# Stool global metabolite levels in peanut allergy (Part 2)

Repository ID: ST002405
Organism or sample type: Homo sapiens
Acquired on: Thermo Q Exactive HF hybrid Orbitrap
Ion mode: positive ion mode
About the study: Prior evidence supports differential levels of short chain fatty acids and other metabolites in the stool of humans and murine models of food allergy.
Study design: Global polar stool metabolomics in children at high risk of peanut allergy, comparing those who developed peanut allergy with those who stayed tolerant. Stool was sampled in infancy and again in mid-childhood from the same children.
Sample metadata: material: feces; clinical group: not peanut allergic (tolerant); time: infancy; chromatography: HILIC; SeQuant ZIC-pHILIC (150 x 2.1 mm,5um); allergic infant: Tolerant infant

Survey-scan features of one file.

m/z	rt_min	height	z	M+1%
356.279	3.40	2.5e5	-	-
314.207	3.40	2.4e5	-	-
296.163	3.40	2.4e5	-	-
684.426	3.40	2.0e5	-	-
343.294	3.40	2.0e5	-	-
488.266	3.40	2.0e5	-	-
767.459	3.40	2.0e5	-	-
314.217	3.40	1.8e5	-	-
333.144	3.40	1.7e5	-	-
342.184	3.40	1.7e5	-	-
350.208	3.40	1.7e5	-	-
589.565	3.40	1.6e5	-	-
482.351	3.40	1.6e5	-	-
415.223	3.40	1.5e5	-	-
466.351	3.40	1.4e5	-	-
416.336	3.40	1.4e5	-	-
366.264	3.40	1.4e5	-	-
358.294	3.40	1.4e5	-	-
451.341	3.40	1.4e5	-	-
391.283	3.40	1.3e5	-	-
241.118	3.40	1.3e5	-	-
370.258	3.40	1.3e5	-	-
324.191	3.40	1.3e5	-	-
234.134	3.43	7.2e5	-	-
454.354	3.43	6.1e5	1	44
470.386	3.43	5.9e5	1	21
343.165	3.43	4.6e5	-	-
412.306	3.43	4.1e5	1	45
382.258	3.43	3.3e5	-	-
312.144	3.43	3.2e5	-	-
393.151	3.43	3.1e5	-	-
330.238	3.43	3.0e5	-	-
286.212	3.43	2.8e5	-	-
482.285	3.43	2.5e5	-	-
289.175	3.43	2.1e5	-	-
212.128	3.43	2.0e5	-	-
335.160	3.43	1.9e5	-	-
589.046	3.43	1.9e5	-	-
319.129	3.43	1.8e5	-	-
421.278	3.43	1.8e5	-	-
370.234	3.43	1.7e5	-	-
457.234	3.43	1.7e5	-	-
407.265	3.43	1.7e5	-	-
382.153	3.43	1.6e5	-	-
591.059	3.43	1.4e5	-	-
512.361	3.43	1.4e5	-	-
386.153	3.43	1.4e5	-	-
444.280	3.43	1.3e5	-	-
330.264	3.43	1.3e5	-	-
157.134	3.46	5.2e5	-	-
156.138	3.46	4.8e5	-	-
180.102	3.46	4.2e5	-	-
521.393	3.46	3.8e5	-	-
222.112	3.46	3.5e5	-	-
484.362	3.46	3.4e5	-	-
340.247	3.46	3.2e5	-	-
197.129	3.46	2.3e5	-	-
337.176	3.46	2.0e5	-	-
372.192	3.46	1.8e5	-	-
471.280	3.46	1.8e5	-	-
485.366	3.46	1.8e5	-	-
354.285	3.46	1.7e5	-	-
523.361	3.46	1.6e5	-	-
500.360	3.46	1.5e5	-	-
270.190	3.46	1.4e5	-	-
309.207	3.46	1.4e5	-	-
260.149	3.46	1.3e5	-	-
392.316	3.50	7.5e5	-	-
830.575	3.50	7.5e5	-	-
353.247	3.50	7.3e5	1	24
389.267	3.50	6.8e5	1	30
357.278	3.50	6.1e5	1	28
265.154	3.50	5.7e5	-	-
220.100	3.50	4.8e5	-	-
285.181	3.50	3.8e5	-	-
371.258	3.50	3.8e5	-	-
407.279	3.50	3.7e5	-	-
316.223	3.50	3.6e5	-	-
522.317	3.50	3.1e5	-	-
283.175	3.50	2.9e5	-	-
342.238	3.50	2.8e5	-	-
399.260	3.50	2.0e5	-	-
309.205	3.50	1.9e5	-	-
444.293	3.50	1.9e5	-	-
388.305	3.50	1.7e5	-	-
432.241	3.50	1.7e5	-	-
514.323	3.50	1.4e5	-	-
319.164	3.53	8.6e5	-	-
282.181	3.53	5.3e5	-	-
305.232	3.53	4.8e5	-	-
452.311	3.53	4.7e5	1	12
423.249	3.53	4.2e5	-	-
184.061	3.53	3.9e5	-	-
388.307	3.53	3.6e5	-	-
355.173	3.53	3.6e5	-	-
571.304	3.53	3.5e5	1	17
491.285	3.53	2.8e5	-	-
603.285	3.53	2.6e5	-	-
641.318	3.53	2.5e5	-	-
391.216	3.53	2.5e5	-	-
639.303	3.53	2.5e5	-	-
301.154	3.53	2.4e5	-	-
815.565	3.53	2.1e5	-	-
327.217	3.53	2.1e5	-	-
418.262	3.53	1.9e5	-	-
489.260	3.53	1.8e5	-	-
408.283	3.53	1.7e5	-	-
430.316	3.53	1.6e5	-	-
398.289	3.53	1.6e5	-	-
364.269	3.53	1.6e5	-	-
495.329	3.53	1.5e5	-	-
430.265	3.53	1.3e5	-	-
458.310	3.53	1.3e5	-	-
469.351	3.53	1.3e5	-	-
356.242	3.56	8.1e5	-	-
605.295	3.56	7.5e5	1	47
358.223	3.56	7.0e5	-	-
978.560	3.56	5.6e5	1	66
317.149	3.56	5.0e5	-	-
300.180	3.56	4.9e5	1	12
338.232	3.56	4.8e5	-	-
397.233	3.56	4.7e5	-	-
239.149	3.56	4.7e5	-	-
765.528	3.56	4.3e5	-	-
362.255	3.56	4.3e5	-	-
976.546	3.56	4.0e5	1	62
302.233	3.56	3.9e5	-	-
468.248	3.56	3.7e5	-	-
336.217	3.56	3.6e5	-	-
187.189	3.56	3.6e5	-	-
400.267	3.56	3.2e5	-	-
552.264	3.56	2.9e5	-	-
336.191	3.56	2.7e5	-	-
328.221	3.56	2.6e5	-	-
603.278	3.56	2.6e5	-	-
384.239	3.56	2.4e5	-	-
450.297	3.56	2.4e5	-	-
417.305	3.56	2.3e5	-	-
416.246	3.56	2.3e5	-	-
316.176	3.56	2.1e5	-	-
308.185	3.56	1.8e5	-	-
553.249	3.56	1.8e5	-	-
460.291	3.56	1.7e5	-	-
466.232	3.56	1.7e5	-	-
145.050	3.56	1.6e5	-	-
609.325	3.56	1.5e5	-	-
427.244	3.56	1.3e5	-	-
388.268	3.56	1.3e5	-	-
376.180	3.56	1.3e5	-	-
372.273	3.56	1.3e5	-	-
86.097	3.59	7.3e5	-	-
310.201	3.59	5.6e5	-	-
330.190	3.59	5.5e5	1	28
607.310	3.59	4.8e5	1	38
400.270	3.59	3.7e5	-	-
817.579	3.59	3.7e5	-	-
204.087	3.59	3.0e5	-	-
147.117	3.59	2.8e5	-	-
468.251	3.59	2.6e5	-	-
332.243	3.59	2.4e5	-	-
300.217	3.59	2.3e5	-	-
535.240	3.59	2.2e5	-	-
292.211	3.59	2.0e5	-	-
959.605	3.59	1.9e5	-	-
639.457	3.59	1.9e5	-	-
402.233	3.59	1.8e5	-	-
70.065	3.59	1.6e5	-	-
890.523	3.59	1.5e5	-	-
290.142	3.59	1.5e5	-	-
392.289	3.59	1.4e5	-	-
366.203	3.62	7.9e5	1	21
188.141	3.62	7.3e5	1	12
128.107	3.62	7.3e5	-	-
302.207	3.62	5.4e5	-	-
307.164	3.62	4.4e5	1	12
513.299	3.62	4.4e5	1	35
343.186	3.62	3.7e5	-	-
468.305	3.62	3.6e5	-	-
328.224	3.62	3.4e5	-	-
332.217	3.62	3.1e5	-	-
391.284	3.62	2.7e5	-	-
440.299	3.62	2.6e5	-	-
373.243	3.62	2.6e5	-	-
587.328	3.62	2.1e5	-	-
466.290	3.62	2.1e5	-	-
328.213	3.62	1.8e5	-	-
511.281	3.62	1.8e5	-	-
288.217	3.62	1.8e5	-	-
302.171	3.62	1.6e5	-	-
416.303	3.62	1.5e5	-	-
277.201	3.62	1.4e5	-	-
258.181	3.62	1.4e5	-	-
534.520	3.62	1.4e5	-	-
218.139	3.66	3.2e5	-	-
215.139	3.66	3.0e5	-	-
325.176	3.66	2.7e5	-	-
270.171	3.66	2.7e5	-	-
330.229	3.66	2.4e5	-	-
186.537	3.66	2.3e5	-	-
187.754	3.66	2.2e5	-	-
534.068	3.66	1.8e5	-	-
489.299	3.66	1.3e5	-	-
354.203	3.66	1.3e5	-	-
208.097	3.69	8.2e5	1	15
88.076	3.69	6.4e5	-	-
552.319	3.69	6.3e5	1	31
523.245	3.69	5.4e5	1	25
442.318	3.69	4.6e5	-	-
213.123	3.69	4.6e5	-	-
144.102	3.69	3.3e5	-	-
152.128	3.69	3.0e5	-	-
456.367	3.69	3.0e5	-	-
513.303	3.69	2.7e5	-	-
117.103	3.69	2.5e5	-	-
468.309	3.69	2.4e5	-	-
261.144	3.69	2.4e5	-	-
387.295	3.69	2.2e5	-	-
330.226	3.69	2.2e5	-	-
249.127	3.69	1.7e5	-	-
199.108	3.69	1.7e5	-	-
446.261	3.69	1.7e5	-	-
374.252	3.69	1.6e5	-	-
292.174	3.69	1.5e5	-	-
360.192	3.69	1.5e5	-	-
286.202	3.69	1.5e5	-	-
246.170	3.69	1.4e5	-	-
209.128	3.69	1.4e5	-	-
326.206	3.69	1.4e5	-	-
187.236	3.69	1.3e5	-	-
184.097	3.72	5.7e5	-	-
144.066	3.72	2.6e5	-	-
425.239	3.72	2.5e5	-	-
535.413	3.72	2.4e5	-	-
255.133	3.72	2.3e5	-	-
229.191	3.72	1.9e5	-	-
288.180	3.72	1.9e5	-	-
244.154	3.72	1.6e5	-	-
437.238	3.72	1.4e5	-	-
187.098	3.75	8.5e5	-	-
187.192	3.75	5.2e5	-	-
227.128	3.75	2.7e5	-	-
192.159	3.75	2.2e5	-	-
118.087	3.75	2.2e5	-	-
282.182	3.75	2.0e5	-	-
197.092	3.75	1.8e5	-	-
734.337	3.75	1.6e5	-	-
271.059	3.75	1.5e5	-	-
230.158	3.75	1.4e5	-	-
273.144	3.75	1.4e5	-	-
195.123	3.78	8.8e5	-	-
188.128	3.78	5.4e5	-	-
146.060	3.78	5.1e5	-	-
358.243	3.78	3.5e5	-	-
288.193	3.78	3.4e5	-	-
144.102	3.78	3.0e5	-	-
185.129	3.78	2.8e5	-	-
252.123	3.78	2.3e5	-	-
486.378	3.78	2.0e5	-	-
211.144	3.78	1.9e5	-	-
245.149	3.78	1.9e5	-	-
371.260	3.78	1.6e5	-	-
146.137	3.78	1.5e5	-	-
146.118	3.81	4.8e5	-	-
212.149	3.81	3.8e5	-	-
143.118	3.81	3.1e5	-	-
132.102	3.81	2.9e5	-	-
198.058	3.81	2.4e5	-	-
332.219	3.81	2.3e5	-	-
486.382	3.81	2.2e5	-	-
103.087	3.81	2.2e5	-	-
156.102	3.81	2.0e5	-	-
324.162	3.81	1.8e5	-	-
186.113	3.81	1.8e5	-	-
305.149	3.81	1.7e5	-	-
374.279	3.81	1.6e5	-	-
154.086	3.81	1.6e5	-	-
165.048	3.81	1.6e5	-	-
271.165	3.81	1.5e5	-	-
281.107	3.81	1.5e5	-	-
81.053	3.81	1.3e5	-	-
336.192	3.81	1.3e5	-	-
261.124	3.81	1.3e5	-	-
271.061	3.81	1.3e5	-	-
323.159	3.84	7.7e5	1	20
145.097	3.84	5.1e5	-	-
174.126	3.84	4.1e5	-	-
173.169	3.84	3.7e5	-	-
209.117	3.84	2.7e5	-	-
255.135	3.84	1.9e5	-	-
242.102	3.84	1.8e5	-	-
472.362	3.84	1.7e5	-	-
318.203	3.84	1.6e5	-	-
227.139	3.84	1.4e5	-	-
142.086	3.84	1.4e5	-	-
348.202	3.84	1.3e5	-	-
215.175	3.87	4.8e5	-	-
263.140	3.87	3.1e5	-	-
181.097	3.87	2.3e5	-	-
239.139	3.87	2.1e5	-	-
239.138	3.87	1.8e5	-	-
261.123	3.87	1.7e5	-	-
232.174	3.87	1.6e5	-	-
166.086	3.87	1.5e5	-	-
206.085	3.90	6.6e5	-	-
183.113	3.90	5.6e5	-	-
182.081	3.90	3.1e5	-	-
263.138	3.90	3.0e5	-	-
256.068	3.90	2.7e5	-	-
198.053	3.90	2.1e5	-	-
231.134	3.90	2.0e5	-	-
298.177	3.90	1.9e5	-	-
144.982	3.90	1.8e5	-	-
192.123	3.90	1.6e5	-	-
247.166	3.90	1.4e5	-	-
551.321	3.93	8.5e5	-	-
256.164	3.93	8.5e5	1	12
171.113	3.93	3.8e5	-	-
115.095	3.93	2.4e5	-	-
211.108	3.93	1.6e5	-	-
164.071	3.93	1.6e5	-	-
286.201	3.93	1.4e5	-	-
265.117	3.96	7.0e5	-	-
323.161	3.96	6.1e5	-	-
373.275	3.96	4.7e5	-	-
300.334	3.96	2.7e5	-	-
295.164	3.96	2.6e5	-	-
201.123	3.96	2.6e5	-	-
359.227	3.96	2.3e5	-	-
171.150	3.96	2.1e5	-	-
213.099	3.96	2.1e5	-	-
242.103	3.96	2.0e5	-	-
167.994	3.96	1.8e5	-	-
247.111	3.96	1.8e5	-	-
374.255	3.96	1.8e5	-	-
151.096	3.96	1.7e5	-	-
101.073	3.98	8.6e5	-	-
556.300	3.98	8.0e5	1	33
556.296	3.98	8.0e5	1	33
159.113	3.98	3.1e5	-	-
130.087	3.98	2.3e5	-	-
249.127	3.98	1.9e5	-	-
254.150	3.98	1.7e5	-	-
245.149	3.98	1.5e5	-	-
227.128	3.98	1.5e5	-	-
104.071	4.01	5.3e5	-	-
314.180	4.01	1.6e5	-	-
100.039	4.04	4.8e5	-	-
506.276	4.04	2.3e5	-	-
96.228	4.04	1.3e5	-	-
269.169	4.07	5.5e5	-	-
243.133	4.07	4.9e5	-	-
288.190	4.07	3.8e5	-	-
183.113	4.07	3.4e5	-	-
229.144	4.07	2.6e5	-	-
173.171	4.07	2.4e5	-	-
357.240	4.09	7.5e5	-	-
100.112	4.09	6.5e5	-	-
199.196	4.09	5.6e5	-	-
200.141	4.09	5.4e5	-	-
243.134	4.09	4.6e5	-	-
658.323	4.09	4.0e5	1	20
159.113	4.09	3.9e5	-	-
508.362	4.09	3.3e5	-	-
211.133	4.09	3.0e5	-	-
203.139	4.09	3.0e5	-	-
291.138	4.09	2.8e5	-	-
100.014	4.09	1.6e5	-	-
235.181	4.12	7.5e5	-	-
206.085	4.12	4.8e5	-	-
132.102	4.12	4.0e5	-	-
300.347	4.12	3.8e5	-	-
100.089	4.12	2.9e5	-	-
302.208	4.12	2.6e5	-	-
264.145	4.12	2.5e5	-	-
652.313	4.12	1.9e5	-	-
99.839	4.15	6.9e5	-	-
151.097	4.15	4.1e5	-	-
100.314	4.17	6.9e5	-	-
168.123	4.17	4.1e5	-	-
199.194	4.20	8.5e5	-	-
100.086	4.20	6.8e5	-	-
100.040	4.20	6.3e5	-	-
215.139	4.20	4.5e5	-	-
135.102	4.20	3.5e5	-	-
183.113	4.20	3.4e5	-	-
122.058	4.20	3.0e5	-	-
107.877	4.20	2.2e5	-	-
198.478	4.20	2.2e5	-	-
96.225	4.20	1.5e5	-	-
200.141	4.23	5.1e5	-	-
291.135	4.23	3.3e5	-	-
229.144	4.23	3.0e5	-	-
508.365	4.23	2.2e5	1	47
575.231	4.23	2.0e5	-	-
151.033	4.23	2.0e5	-	-
100.066	4.25	6.3e5	-	-
100.040	4.25	5.3e5	-	-
201.148	4.25	3.1e5	-	-
168.113	4.25	3.1e5	-	-
99.857	4.25	2.9e5	-	-
